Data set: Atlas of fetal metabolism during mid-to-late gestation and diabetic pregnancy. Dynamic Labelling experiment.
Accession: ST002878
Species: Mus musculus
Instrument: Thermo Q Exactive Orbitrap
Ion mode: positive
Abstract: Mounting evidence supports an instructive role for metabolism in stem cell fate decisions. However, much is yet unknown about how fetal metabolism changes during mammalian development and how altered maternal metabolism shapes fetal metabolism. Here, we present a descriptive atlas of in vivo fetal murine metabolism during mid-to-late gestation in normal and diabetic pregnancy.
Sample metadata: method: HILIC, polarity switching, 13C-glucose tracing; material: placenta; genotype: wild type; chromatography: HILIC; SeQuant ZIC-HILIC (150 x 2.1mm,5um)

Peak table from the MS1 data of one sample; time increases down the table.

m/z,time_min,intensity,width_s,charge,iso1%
402.8812,0.18,2.8e4,43,-,-
424.8630,0.18,2.7e4,46,-,-
508.8454,0.18,1.7e4,43,-,-
570.8456,0.18,1.1e4,50,-,-
676.8096,0.18,1.1e4,46,-,-
667.7906,0.23,7.2e3,33,-,-
434.3329,0.23,2.4e3,46,-,-
720.7727,0.29,1.2e4,43,-,-
804.7560,0.29,8.8e3,40,-,-
393.4427,0.29,3.7e3,23,-,-
793.7638,0.29,3.2e3,17,-,-
112.0805,0.29,2.5e3,27,-,-
592.8270,0.35,1.5e4,43,-,-
698.7913,0.35,1.2e4,43,-,-
782.7732,0.35,9.3e3,46,-,-
605.7902,0.35,6.7e3,27,-,-
906.7726,0.35,6.1e3,40,-,-
446.4244,0.35,3.7e3,30,-,-
634.8183,0.35,3.6e3,20,-,-
314.3045,0.35,3.3e3,73,-,-
255.2310,0.35,3.0e3,23,-,-
321.0402,0.35,2.7e3,20,-,-
541.8178,0.40,1.1e4,37,-,-
826.7364,0.40,6.8e3,40,-,-
729.7911,0.40,2.9e3,17,-,-
625.8012,0.46,4.6e3,13,-,-
380.1726,0.56,2.3e3,63,-,-
172.1692,0.62,2.3e3,27,-,-
112.1089,0.68,3.5e4,40,-,-
212.1052,0.68,1.0e4,27,-,-
588.7852,0.68,4.4e3,53,-,-
214.1795,0.68,2.3e3,27,-,-
197.1169,0.68,2.3e3,60,-,-
282.2208,0.68,2.0e3,20,-,-
112.1247,0.73,5.7e3,37,-,-
101.1157,0.73,2.7e3,37,-,-
234.0891,0.73,2.6e3,30,-,-
694.7482,0.79,3.2e3,53,-,-
544.8196,0.79,3.1e3,43,-,-
93.0702,0.79,3.0e3,43,-,-
